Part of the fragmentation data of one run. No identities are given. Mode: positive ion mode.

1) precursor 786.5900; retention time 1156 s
125.000 47 / 184.074 1000 / 185.077 240 / 186.078 103

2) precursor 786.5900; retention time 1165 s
184.050 1000 / 185.056 246 / 186.064 98 / 727.605 27 / 743.480 40

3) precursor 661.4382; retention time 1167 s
493.251 235 / 549.314 829 / 605.377 1000 / 661.439 490

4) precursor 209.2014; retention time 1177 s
95.062 21 / 113.132 40 / 124.125 141 / 125.084 26 / 138.155 81 / 139.144 351 / 149.046 624 / 150.097 24 / 151.152 57 / 152.154 570 / 167.080 395 / 168.015 39 / 182.231 715 / 191.086 1000 / 206.259 20

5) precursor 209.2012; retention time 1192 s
100.128 190 / 113.134 36 / 121.133 34 / 123.158 28 / 124.157 117 / 138.182 60 / 139.154 423 / 149.111 392 / 152.158 436 / 153.164 205 / 163.205 114 / 167.196 316 / 168.007 37 / 181.215 69 / 182.211 616 / 191.090 1000 / 192.223 290 / 206.243 32

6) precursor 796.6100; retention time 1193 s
184.051 1000 / 185.043 253 / 186.021 72 / 737.523 51 / 753.579 29

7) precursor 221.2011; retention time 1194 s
111.121 50 / 125.143 60 / 133.155 91 / 137.145 46 / 166.144 62 / 175.177 276 / 177.161 193 / 179.194 44 / 193.199 140 / 203.205 1000 / 204.025 112

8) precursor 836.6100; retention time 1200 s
184.042 1000 / 185.034 189 / 186.037 45 / 478.425 67 / 479.373 29 / 579.357 48 / 580.378 53 / 776.705 22

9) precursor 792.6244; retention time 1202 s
104.107 213 / 125.000 31 / 146.982 22 / 184.074 1000 / 262.253 155 / 478.330 88 / 479.340 21 / 609.518 21 / 774.583 48

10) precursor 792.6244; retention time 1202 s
184.088 282 / 262.286 114 / 478.338 231 / 479.367 40 / 554.414 36 / 612.638 279 / 630.637 107 / 651.562 307 / 664.080 146 / 664.989 38 / 733.473 441 / 734.598 410 / 756.635 48 / 757.538 36 / 773.970 28 / 774.619 1000 / 775.654 39 / 783.660 28

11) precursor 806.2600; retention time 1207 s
163.061 28 / 223.065 26 / 237.080 1000 / 238.080 241 / 239.076 260 / 311.098 54 / 313.095 31

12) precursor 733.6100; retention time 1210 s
184.045 1000 / 185.036 231 / 186.031 72 / 714.677 59 / 715.631 103

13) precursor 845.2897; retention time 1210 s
478.386 389 / 479.301 179 / 504.304 948 / 505.407 293 / 506.449 164 / 587.407 92 / 588.488 200 / 589.388 105 / 760.587 703 / 774.603 1000 / 783.686 76 / 784.608 880 / 785.559 592 / 786.535 117 / 799.674 115 / 815.460 256 / 826.943 74 / 827.698 67

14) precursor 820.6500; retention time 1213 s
184.022 756 / 504.377 22 / 749.514 23 / 761.502 199 / 762.628 402 / 782.605 1000 / 783.569 284 / 803.563 58

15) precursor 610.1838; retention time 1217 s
147.066 45 / 149.045 150 / 221.085 318 / 225.043 24 / 239.095 90 / 266.999 106 / 281.052 202 / 285.010 214 / 299.062 139 / 326.966 25 / 344.977 37 / 355.070 1000 / 400.985 158 / 415.037 95 / 418.996 42 / 489.057 25

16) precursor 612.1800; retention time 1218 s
221.106 48 / 223.050 27 / 281.101 38 / 283.051 37 / 355.115 593 / 356.147 417 / 357.106 1000 / 371.184 27 / 373.120 45 / 579.121 103 / 595.164 72

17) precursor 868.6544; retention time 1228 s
95.976 375 / 104.107 424 / 146.982 1000 / 184.068 491 / 266.254 390 / 342.153 403 / 444.822 415 / 488.232 509 / 495.543 474 / 504.346 992 / 521.307 412 / 526.322 774 / 752.198 465 / 855.371 464

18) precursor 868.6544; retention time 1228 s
504.476 30 / 506.592 29 / 526.387 55 / 586.409 36 / 685.459 22 / 783.648 140 / 808.738 165 / 809.765 92 / 810.713 1000 / 832.682 35

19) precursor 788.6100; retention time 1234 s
184.026 1000 / 185.052 246 / 186.060 86 / 729.574 82 / 771.754 29

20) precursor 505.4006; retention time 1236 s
271.154 94 / 319.227 128 / 329.375 90 / 364.167 177 / 417.290 201 / 443.327 94 / 445.000 244 / 445.688 151 / 446.839 165 / 447.464 812 / 449.175 176 / 469.484 209 / 486.511 100 / 487.415 952 / 488.313 854 / 496.873 1000 / 497.517 456 / 500.009 93

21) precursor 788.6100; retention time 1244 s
184.062 1000 / 185.031 242 / 186.048 105

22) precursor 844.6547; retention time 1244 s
126.977 62 / 136.124 54 / 148.900 65 / 184.074 1000 / 189.133 55 / 202.974 58 / 204.095 60 / 246.016 55 / 272.107 57 / 283.262 56 / 407.855 57 / 502.327 403 / 506.362 145 / 552.543 71 / 661.460 81 / 677.345 56 / 831.341 58 / 834.962 68

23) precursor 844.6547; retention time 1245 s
184.086 81 / 502.368 343 / 506.438 113 / 580.336 64 / 659.719 113 / 703.783 47 / 762.524 44 / 784.949 41 / 785.612 258 / 786.678 1000 / 788.592 76 / 808.696 262 / 809.673 155 / 814.300 58 / 815.226 49 / 826.844 113 / 833.087 57 / 844.661 905

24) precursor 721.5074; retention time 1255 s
184.207 1000 / 298.326 236 / 311.197 193 / 326.237 191 / 443.393 309 / 469.258 267 / 533.591 283 / 574.317 373 / 575.683 439 / 580.087 576 / 588.592 334 / 591.365 341 / 604.744 244 / 605.416 248 / 647.318 250 / 661.667 358 / 663.531 225 / 688.934 433

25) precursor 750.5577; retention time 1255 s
125.000 26 / 146.982 23 / 184.074 1000 / 185.077 238 / 186.078 93 / 495.263 29 / 551.328 39

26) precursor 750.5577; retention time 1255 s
184.081 1000 / 185.077 217 / 186.060 25 / 364.293 22 / 496.523 21 / 609.744 37 / 625.623 264 / 626.611 314 / 663.598 254 / 664.717 23 / 715.569 30 / 732.740 63

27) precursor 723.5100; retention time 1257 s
577.428 24 / 599.400 142 / 607.515 28 / 608.494 87 / 625.622 24 / 663.471 608 / 664.507 1000 / 665.280 49 / 705.525 192 / 706.652 121

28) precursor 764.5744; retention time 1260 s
102.128 1000 / 184.074 118 / 185.077 22 / 746.422 26

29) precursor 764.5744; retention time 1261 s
184.054 311 / 262.220 137 / 378.280 570 / 387.283 215 / 404.240 213 / 523.246 137 / 583.603 563 / 584.650 291 / 601.642 237 / 663.473 1000 / 704.277 211 / 704.896 149 / 720.630 167 / 728.782 257 / 745.605 187 / 746.503 690 / 747.489 370 / 748.499 206

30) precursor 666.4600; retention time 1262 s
348.983 22 / 440.209 56 / 441.209 111 / 442.213 92 / 495.250 39 / 496.270 337 / 497.273 977 / 498.276 1000 / 552.332 106 / 553.335 518 / 554.338 866 / 609.397 85 / 610.402 294

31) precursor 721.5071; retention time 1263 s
184.102 1000 / 185.077 101 / 186.234 115 / 221.283 88 / 319.236 129 / 335.357 98 / 488.535 87 / 518.466 149 / 531.310 84 / 563.275 99 / 581.361 132 / 596.873 265 / 597.780 248 / 650.036 136 / 661.447 119 / 663.484 307 / 685.119 107 / 704.350 156

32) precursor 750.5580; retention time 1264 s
91.129 20 / 146.983 30 / 163.113 24 / 184.074 1000 / 185.077 209 / 186.077 53 / 496.237 37 / 523.044 21 / 551.317 43 / 741.150 20

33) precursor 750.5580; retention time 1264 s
184.061 1000 / 185.138 304 / 186.107 74 / 390.234 72 / 609.504 174 / 625.671 420 / 626.609 229 / 663.580 254 / 664.671 48 / 690.366 98 / 691.609 77 / 692.522 89 / 707.597 99 / 713.757 86 / 721.241 75 / 732.304 90 / 733.465 72 / 741.748 71

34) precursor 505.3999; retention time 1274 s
253.005 24 / 373.134 26 / 405.316 24 / 407.251 35 / 425.912 26 / 428.425 26 / 429.399 31 / 445.386 106 / 446.194 26 / 447.342 119 / 449.678 25 / 475.240 28 / 481.294 40 / 487.333 262 / 488.325 163 / 496.900 195 / 497.535 115 / 505.394 1000

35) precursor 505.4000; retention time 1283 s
281.177 70 / 283.086 45 / 301.162 35 / 345.098 49 / 364.283 115 / 399.098 53 / 417.347 109 / 421.171 33 / 445.239 69 / 446.419 58 / 447.387 78 / 448.720 43 / 459.480 43 / 487.368 291 / 488.352 206 / 496.910 452 / 497.571 95 / 505.407 1000

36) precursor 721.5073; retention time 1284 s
184.063 1000 / 185.118 83 / 533.304 31 / 591.434 24 / 636.287 20 / 661.452 68 / 663.403 63 / 685.697 20 / 689.661 21 / 702.631 29 / 703.621 76 / 704.610 20

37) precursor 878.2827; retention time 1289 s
237.053 162 / 311.124 25 / 607.119 39 / 828.606 151 / 829.249 1000

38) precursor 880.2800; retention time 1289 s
163.061 45 / 223.064 32 / 237.080 1000 / 238.080 263 / 239.076 221 / 311.099 60 / 313.096 23

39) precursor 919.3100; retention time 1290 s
492.381 350 / 493.473 77 / 733.623 66 / 768.632 612 / 769.647 525 / 770.274 53 / 798.567 59 / 818.587 613 / 833.728 261 / 834.706 1000 / 845.017 64 / 858.734 312 / 859.669 147 / 860.691 185 / 861.666 172 / 883.093 57 / 900.756 204 / 901.863 191

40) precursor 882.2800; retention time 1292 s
163.061 55 / 223.064 28 / 237.080 1000 / 238.081 449 / 239.076 543 / 240.077 93 / 241.073 50 / 311.098 45 / 312.099 30 / 313.096 51

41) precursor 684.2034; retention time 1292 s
147.066 83 / 149.045 291 / 207.033 91 / 221.085 421 / 223.064 60 / 225.044 268 / 239.096 118 / 267.000 100 / 281.052 185 / 285.011 187 / 299.062 114 / 341.019 1000 / 355.071 548 / 359.030 657 / 400.986 170 / 418.996 41 / 429.090 267 / 475.005 59

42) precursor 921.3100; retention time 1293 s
492.454 293 / 493.446 125 / 518.359 181 / 533.432 176 / 607.455 199 / 621.703 157 / 800.762 125 / 817.445 135 / 819.659 367 / 820.553 289 / 835.545 574 / 836.761 306 / 860.637 1000 / 861.653 847 / 862.646 193 / 891.056 141 / 903.547 505 / 913.648 148

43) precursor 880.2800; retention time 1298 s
163.061 44 / 237.080 1000 / 238.080 260 / 239.076 215 / 311.098 64

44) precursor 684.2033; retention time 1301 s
147.066 68 / 149.045 266 / 207.033 89 / 221.085 446 / 223.064 68 / 225.043 243 / 239.096 139 / 266.999 87 / 281.052 181 / 285.010 170 / 299.062 110 / 341.019 1000 / 355.071 644 / 359.029 696 / 400.985 150 / 418.997 36 / 429.090 373 / 475.006 72

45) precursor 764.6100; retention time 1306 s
184.058 1000 / 185.033 254 / 186.103 91 / 640.683 33

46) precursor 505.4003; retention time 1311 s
163.016 234 / 238.138 123 / 334.139 127 / 361.765 116 / 370.929 140 / 375.375 118 / 445.278 144 / 446.274 486 / 447.288 1000 / 455.293 105 / 456.953 118

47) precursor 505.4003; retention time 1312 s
207.222 51 / 313.144 34 / 375.454 72 / 393.183 34 / 403.243 59 / 431.181 42 / 445.398 115 / 446.420 173 / 447.310 1000 / 448.236 34 / 469.477 69 / 470.334 42 / 475.119 82 / 475.776 64 / 487.503 499 / 488.422 347 / 497.068 861 / 499.580 37

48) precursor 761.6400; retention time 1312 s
184.072 1000 / 185.049 205 / 186.067 40 / 742.657 109 / 743.690 75

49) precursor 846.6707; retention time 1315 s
184.097 46 / 283.310 35 / 504.435 243 / 506.497 82 / 562.415 38 / 661.691 53 / 663.606 76 / 705.683 133 / 781.672 36 / 787.515 712 / 788.621 1000 / 797.738 44 / 810.543 225 / 811.611 38 / 817.075 56 / 826.635 54 / 828.961 135 / 829.754 105

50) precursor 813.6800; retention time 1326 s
184.059 1000 / 185.035 272 / 186.048 89 / 795.755 238

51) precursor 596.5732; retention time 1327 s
90.952 1000 / 107.079 783 / 147.016 694 / 191.195 678 / 322.719 712 / 451.099 808 / 455.728 715 / 479.329 863 / 556.334 842

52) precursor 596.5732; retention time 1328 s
297.676 87 / 311.309 90 / 355.439 88 / 395.257 85 / 411.363 175 / 467.352 224 / 509.368 84 / 523.533 425 / 533.518 118 / 536.541 166 / 537.481 208 / 538.380 396 / 539.260 136 / 561.381 97 / 567.376 137 / 577.632 88 / 578.648 463 / 579.517 1000

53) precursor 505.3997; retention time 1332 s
283.076 38 / 329.171 36 / 364.371 40 / 375.206 36 / 407.200 47 / 417.330 39 / 425.337 41 / 425.958 31 / 431.431 53 / 445.067 143 / 447.269 115 / 461.226 37 / 469.415 34 / 487.389 322 / 488.326 200 / 496.937 716 / 499.148 40 / 505.395 1000

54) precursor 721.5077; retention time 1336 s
184.074 1000 / 210.210 170 / 287.280 187 / 371.856 170 / 477.721 164 / 508.870 185 / 557.747 172

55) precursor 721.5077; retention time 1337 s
565.616 378 / 591.381 521 / 633.538 378 / 636.247 428 / 637.018 473 / 645.334 317 / 658.663 389 / 661.435 975 / 662.507 261 / 663.478 740 / 665.535 276 / 675.715 337 / 684.869 321 / 685.682 554 / 702.772 343 / 703.654 1000 / 704.303 526 / 704.924 282

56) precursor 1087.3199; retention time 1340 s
503.055 403 / 584.293 207 / 723.519 257 / 734.442 308 / 739.730 821 / 830.966 244 / 869.460 242 / 937.626 205 / 943.728 247 / 969.789 235 / 989.711 288 / 1002.795 360 / 1024.412 402 / 1027.753 467 / 1038.160 1000 / 1051.941 370 / 1069.372 574 / 1081.578 373

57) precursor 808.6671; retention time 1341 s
98.926 44 / 99.094 40 / 102.950 43 / 146.982 117 / 175.124 44 / 184.074 304 / 185.076 71 / 262.253 276 / 306.858 52 / 319.266 47 / 468.218 52 / 513.589 49 / 624.571 90 / 625.574 1000 / 679.907 49 / 749.566 301

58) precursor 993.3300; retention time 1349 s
786.126 171 / 822.817 244 / 824.927 203 / 827.919 202 / 843.818 224 / 850.803 162 / 864.667 209 / 890.686 179 / 907.899 380 / 908.923 268 / 932.791 202 / 933.770 452 / 934.834 242 / 935.776 292 / 956.773 165 / 974.724 479 / 975.838 1000 / 976.691 345

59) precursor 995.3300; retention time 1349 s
572.689 310 / 639.424 272 / 716.697 283 / 727.741 392 / 741.644 912 / 829.161 338 / 847.694 333 / 856.247 604 / 863.580 365 / 911.024 574 / 934.844 339 / 935.649 594 / 936.799 451 / 937.694 657 / 957.530 365 / 965.135 291 / 976.850 297 / 977.803 1000

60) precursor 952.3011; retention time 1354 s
237.050 116 / 311.088 21 / 607.215 25 / 681.230 42 / 902.444 112 / 903.317 1000

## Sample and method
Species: Homo sapiens
Instrument: LTQ Velos ETD
Clinical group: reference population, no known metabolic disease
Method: LC-MS/MS lipidomics, positive mode
Material: cerebrospinal fluid
Project: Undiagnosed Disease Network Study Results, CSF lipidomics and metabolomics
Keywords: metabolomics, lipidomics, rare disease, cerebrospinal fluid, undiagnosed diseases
